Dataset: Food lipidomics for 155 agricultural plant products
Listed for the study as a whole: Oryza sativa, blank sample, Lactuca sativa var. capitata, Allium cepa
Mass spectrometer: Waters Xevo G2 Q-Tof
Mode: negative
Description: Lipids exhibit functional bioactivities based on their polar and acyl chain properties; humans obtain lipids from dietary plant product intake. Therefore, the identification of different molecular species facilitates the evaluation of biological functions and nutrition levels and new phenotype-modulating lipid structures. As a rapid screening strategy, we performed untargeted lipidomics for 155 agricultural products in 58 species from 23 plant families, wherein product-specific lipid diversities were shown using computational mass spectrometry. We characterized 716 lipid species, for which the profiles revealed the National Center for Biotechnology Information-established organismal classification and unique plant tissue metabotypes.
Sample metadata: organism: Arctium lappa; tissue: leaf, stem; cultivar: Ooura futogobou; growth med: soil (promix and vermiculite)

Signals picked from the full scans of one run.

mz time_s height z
463.2601 160 4.9e2 -
868.5078 160 4.6e2 -
635.3850 160 2.5e2 -
694.4609 160 2.3e2 -
158.9815 160 2.1e2 -
841.4902 161 5.2e2 -
805.5156 161 3.8e2 -
672.4814 161 2.7e2 -
100.9313 161 2.0e2 -
777.5084 161 1.5e2 -
219.8425 161 5.2e2 -
144.8806 161 3.3e2 -
142.8782 161 2.0e2 -
1015.5843 161 2.2e2 -
136.0520 161 1.9e2 -
801.4818 161 1.8e2 -
671.4603 161 5.1e2 -
842.4924 161 1.8e2 -
635.3983 162 3.0e2 -
1012.5501 162 2.7e2 -
970.5589 162 1.6e2 -
377.2687 162 1.5e2 -
1004.5296 162 3.3e2 -
199.8015 162 2.0e2 -
320.7211 162 1.6e2 -
219.8463 162 6.0e2 -
999.5764 162 4.0e2 -
1005.5343 162 3.9e2 -
195.8082 162 2.7e2 -
485.2789 162 1.9e2 -
1065.5402 163 5.8e2 1
670.4548 163 2.1e2 -
221.8395 163 4.2e2 -
990.5365 163 2.2e2 -
697.4910 163 2.2e2 -
257.8178 163 2.0e2 -
986.5327 163 1.5e2 -
949.5501 163 6.3e2 -
760.2449 163 2.6e2 -
123.0565 163 1.5e2 -
1049.5354 163 4.4e2 -
1111.5532 163 1.5e2 -
995.5544 164 4.7e2 1
989.5482 164 3.8e2 -
985.5305 164 2.9e2 -
669.4476 164 3.7e2 -
731.4558 164 2.8e2 -
767.4716 164 2.1e2 -
773.4685 164 3.8e2 -
1052.5546 164 1.5e2 -
423.3521 165 2.4e2 -
134.0317 165 1.5e2 -
950.5586 165 3.6e2 -
1066.5267 165 2.4e2 -
672.4610 165 2.1e2 -
831.4955 165 4.6e2 -
557.1140 165 2.4e2 -
427.2852 166 6.2e2 -
148.0514 166 2.7e2 -
832.4810 166 2.4e2 -
142.8840 166 2.3e2 -
187.8611 166 1.4e2 -
221.8429 166 6.4e2 -
469.3901 166 2.4e2 -
484.3230 166 1.5e2 -
997.5774 166 3.8e2 -
106.0403 166 2.2e2 -
257.8224 166 2.1e2 -
160.8413 167 2.4e2 -
485.0716 167 1.7e2 -
847.4872 167 6.2e2 -
832.4966 167 4.0e2 -
798.4926 167 6.1e2 -
693.4465 167 5.3e2 -
696.4673 167 3.9e2 -
798.5042 167 3.8e2 -
773.4618 167 3.0e2 -
755.4488 167 1.7e2 -
142.8777 167 1.7e2 -
144.8806 168 2.4e2 -
858.4487 168 2.6e2 -
255.8229 168 2.5e2 -
109.0378 168 3.7e2 -
435.3124 168 2.0e2 -
671.4558 168 6.4e2 -
918.5816 168 3.4e2 1
322.7150 168 2.9e2 -
645.4154 168 2.5e2 -
775.4659 168 1.7e2 -
460.3202 169 5.8e2 -
672.4711 169 4.2e2 -
199.8058 169 3.3e2 -
758.4765 169 2.4e2 -
799.4939 169 2.0e2 -
201.8008 169 1.6e2 -
162.8356 169 2.7e2 -
833.4957 169 2.4e2 -
853.5424 170 2.1e2 -
831.4953 170 4.6e2 -
693.4480 170 3.4e2 -
219.8481 170 3.2e2 -
162.8393 170 1.9e2 -
158.9696 170 2.0e2 -
697.4848 171 3.0e2 -
320.7176 171 2.8e2 -
137.0341 171 1.6e2 -
195.8094 171 6.5e2 -
855.5178 171 2.5e2 -
671.4710 171 6.3e2 -
158.9771 171 2.4e2 -
664.4560 172 3.6e2 -
257.8222 172 2.5e2 -
139.0509 172 2.7e2 -
902.5846 172 1.7e2 -
670.4462 173 1.5e2 -
997.5735 173 6.0e2 -
759.4833 173 4.8e2 -
760.4967 173 4.2e2 -
998.5930 173 3.7e2 -
1049.5376 173 1.8e2 -
696.4622 173 3.0e2 -
199.8051 173 2.9e2 -
999.5804 173 3.9e2 -
162.8399 173 2.1e2 -
256.2328 174 4.0e2 -
160.8436 174 1.8e2 -
554.1704 174 3.5e2 -
100.9323 174 3.3e2 -
775.4591 174 1.6e2 -
857.5382 174 6.2e2 -
405.2983 174 2.7e2 -
467.2768 174 2.6e2 -
174.9577 174 1.9e2 -
840.5392 175 3.1e2 -
605.4042 175 3.0e2 -
696.4732 175 2.1e2 -
843.5012 175 3.5e2 -
671.4732 175 4.7e2 1
465.2780 175 4.0e2 -
831.5050 175 3.8e2 -
760.4793 175 2.7e2 -
837.5168 175 4.1e2 -
837.5521 175 2.6e2 -
850.5494 175 2.0e2 -
391.2885 175 1.6e2 -
669.4572 176 2.7e2 -
838.5305 176 2.0e2 -
556.1804 176 1.8e2 -
998.5761 176 3.0e2 -
137.0093 176 1.9e2 -
869.5132 176 5.7e2 1
890.5254 176 4.1e2 -
219.8457 176 3.6e2 -
844.4956 176 3.2e2 -
322.7158 176 1.8e2 -
134.0334 176 1.7e2 -
697.4892 176 1.6e2 -
919.4897 177 3.1e2 -
824.4725 177 4.8e2 -
695.4637 177 4.5e2 -
849.5071 177 4.4e2 -
195.8066 177 3.3e2 -
257.8183 177 2.8e2 -
513.3026 177 2.8e2 -
885.4756 177 2.6e2 -
142.8789 177 2.5e2 -
865.5099 177 2.4e2 -
905.4913 177 2.3e2 -
893.5286 177 2.1e2 -
513.3094 178 4.8e2 -
873.5482 178 4.3e2 -
277.2172 178 2.3e2 -
829.5227 178 2.0e2 -
606.4070 178 1.8e2 -
874.5364 178 6.2e2 1
838.5355 178 4.7e2 -
124.0536 178 3.1e2 -
949.4880 178 2.8e2 -
694.4501 179 3.6e2 -
282.2554 179 2.4e2 -
130.0400 179 1.7e2 -
903.4697 180 1.5e2 -
858.5533 180 6.3e2 -
197.8100 180 5.0e2 -
840.5300 180 3.2e2 -
854.4963 180 2.8e2 -
158.9723 180 1.9e2 -
857.5109 180 1.7e2 -
832.5142 180 4.4e2 -
868.5195 180 1.7e2 -
831.4939 180 2.2e2 -
757.4909 180 2.1e2 -
257.8201 181 3.6e2 -
761.4986 181 3.1e2 1
758.4661 181 1.8e2 -
162.8401 181 2.3e2 -
669.4455 181 2.2e2 -
219.8412 181 4.0e2 -
838.5390 181 2.4e2 -
834.5156 181 2.9e2 -
158.9759 181 2.8e2 -
471.2957 181 2.4e2 -
759.4877 181 2.2e2 -
174.9548 182 1.7e2 -
856.5350 182 2.4e2 -
320.7125 182 2.1e2 -
197.8075 182 6.5e2 -
100.9324 182 4.1e2 -
219.8453 183 4.4e2 -
840.5363 183 3.8e2 -
221.8460 183 3.5e2 -
884.5789 183 2.9e2 -
257.8167 183 2.4e2 -
870.5487 183 2.2e2 -
144.8768 184 4.1e2 -
195.8116 184 6.3e2 -
945.5801 184 3.6e2 -
759.4818 184 2.9e2 -
645.4134 184 2.8e2 -
142.8841 184 2.5e2 -
762.2511 184 2.2e2 -
693.4612 184 5.5e2 -
946.6058 184 3.9e2 -
180.8397 185 6.0e2 -
975.5880 185 2.8e2 -
930.6117 185 2.4e2 -
696.4615 185 1.8e2 -
197.8120 185 6.1e2 -
929.6200 185 2.1e2 -
956.5155 185 2.7e2 -
888.5640 185 2.0e2 -
931.6009 185 1.5e2 -
367.3243 186 1.5e2 -
843.5610 186 4.8e2 -
889.5122 186 1.8e2 -
854.5259 186 3.1e2 -
100.9373 186 2.5e2 -
946.5796 186 2.1e2 -
697.4868 186 1.9e2 -
832.5522 186 1.6e2 -
769.4385 186 1.5e2 -
853.5247 186 3.2e2 -
144.8830 186 2.3e2 -
825.4893 187 3.8e2 -
811.4758 187 2.7e2 -
697.5059 187 2.6e2 -
843.5003 187 2.3e2 -
816.5521 187 2.8e2 -
255.8183 187 1.8e2 -
850.5291 187 1.5e2 -
441.2738 188 5.4e2 1
840.5523 188 2.7e2 -
824.5424 188 2.4e2 -
530.1706 188 2.2e2 -
219.8452 189 4.5e2 -
853.5313 189 3.8e2 -
636.4232 189 2.2e2 -
833.5143 189 1.8e2 -
852.5080 189 3.9e2 -
693.4556 189 3.4e2 -
859.5564 189 2.3e2 -
106.0421 189 2.1e2 -
789.5086 189 1.6e2 -
611.3960 190 5.9e2 -
822.5484 190 3.1e2 -
123.0576 190 1.7e2 -
695.4764 190 5.7e2 1
199.8055 190 3.3e2 -
160.8421 191 1.8e2 -
978.4227 192 2.8e2 -
823.5376 192 2.1e2 -
982.3523 192 1.6e2 -
939.4024 193 2.3e2 -
789.4882 193 1.5e2 -
123.0558 193 2.4e2 -
838.1493 193 2.1e2 -
134.0336 193 1.6e2 -
788.4691 194 3.8e2 -
905.4815 194 3.3e2 -
137.0120 194 3.2e2 -
324.7092 194 3.2e2 -
906.4766 194 3.2e2 -
100.9345 194 1.6e2 -
939.4306 195 1.9e2 -
895.4428 195 1.5e2 -
907.5279 195 1.8e2 -
872.5497 195 1.6e2 -
818.5573 196 5.8e2 1
826.4797 196 4.7e2 -
320.7203 196 2.0e2 -
953.5473 197 5.1e2 -
411.3514 197 2.8e2 -
860.5744 197 3.9e2 -
283.2645 197 1.5e2 -
841.5492 197 4.0e2 -
158.9769 197 2.9e2 -
669.4567 197 2.7e2 1
699.4937 197 2.4e2 -
691.4267 197 2.3e2 -
636.4071 197 2.0e2 -
911.4702 198 3.6e2 -
693.4656 198 3.4e2 -
142.8842 198 2.2e2 -
834.4657 198 4.3e2 -
197.8095 198 6.1e2 -
665.4260 198 6.0e2 -
672.4742 198 4.4e2 -
842.5619 198 4.1e2 -
419.3224 198 5.4e2 -
199.8052 198 2.2e2 -
767.4777 199 2.2e2 -
144.8795 199 1.6e2 -
624.4205 199 1.5e2 -
455.3594 199 2.4e2 -
195.8083 200 3.0e2 -
137.0362 200 1.6e2 -
715.4602 201 2.7e2 -
1134.6156 201 2.4e2 -
817.5580 201 1.6e2 -
122.0318 201 1.5e2 -
907.4883 202 4.2e2 -
691.4306 202 3.6e2 -
144.8825 202 1.7e2 -
635.4512 203 3.0e2 -
790.4755 203 2.1e2 -
158.9731 205 1.9e2 -
980.5455 205 1.6e2 -
844.5044 206 2.6e2 -
100.9366 206 2.5e2 -
142.8852 206 2.1e2 -
997.5522 207 5.9e2 -
693.4559 207 4.8e2 -
669.4386 207 1.9e2 -
137.0118 207 1.7e2 -
109.0408 208 6.4e2 -
800.5385 208 4.8e2 -
837.4831 209 4.2e2 -
971.5436 210 4.7e2 -
840.4417 213 6.4e2 -
803.5033 213 2.1e2 -
320.7205 215 2.7e2 -
693.4700 218 2.1e2 1
322.7125 221 2.3e2 -
757.4870 221 1.7e2 -
798.5299 225 3.5e2 -
816.5294 226 6.0e2 -
158.9764 226 3.8e2 -
144.8819 226 2.6e2 -
872.5741 226 2.0e2 -
1525.0760 229 3.1e2 -
1479.0455 231 2.4e2 -
847.5235 233 4.7e2 -
854.5499 233 2.4e2 -
771.5165 234 5.7e2 -
672.4712 234 3.2e2 -
758.4950 236 5.1e2 -
860.5607 238 3.7e2 -
767.5430 239 6.3e2 -
1468.0465 239 4.0e2 -
830.5764 239 3.1e2 -
947.4973 239 1.7e2 -
100.9303 239 1.5e2 -
1436.0114 242 4.9e2 -
1487.0299 242 4.8e2 -
1492.0588 242 1.6e2 -
863.5543 244 5.4e2 -
776.5488 244 3.6e2 -
1426.0207 244 3.3e2 -
123.0575 244 1.6e2 -
176.8440 245 5.8e2 -
872.5763 245 1.8e2 -
727.5145 245 1.7e2 -
758.5068 247 3.8e2 -
788.5175 247 3.0e2 -
917.5925 247 2.8e2 -
1584.1279 247 2.6e2 -
693.4587 248 1.8e2 -
1563.1292 249 6.4e2 -
817.5918 249 5.6e2 -
811.5807 249 2.3e2 -
661.4846 250 5.6e2 -
1469.0663 250 5.6e2 -
142.8807 250 2.4e2 -
1467.0283 252 5.2e2 -
1582.1184 252 3.6e2 1
941.6230 253 5.2e2 1
718.5088 254 2.4e2 -
983.5015 254 2.0e2 -
769.5582 256 3.4e2 -
1497.0770 256 3.2e2 -
1526.1151 257 3.4e2 -
870.5725 257 3.4e2 -
849.5750 259 5.3e2 -
745.5042 259 3.1e2 -
1588.1518 259 2.7e2 -
868.6058 259 1.7e2 -
142.8853 259 1.6e2 -
967.5111 260 5.8e2 -
866.5928 260 3.2e2 -
834.5253 260 2.3e2 -
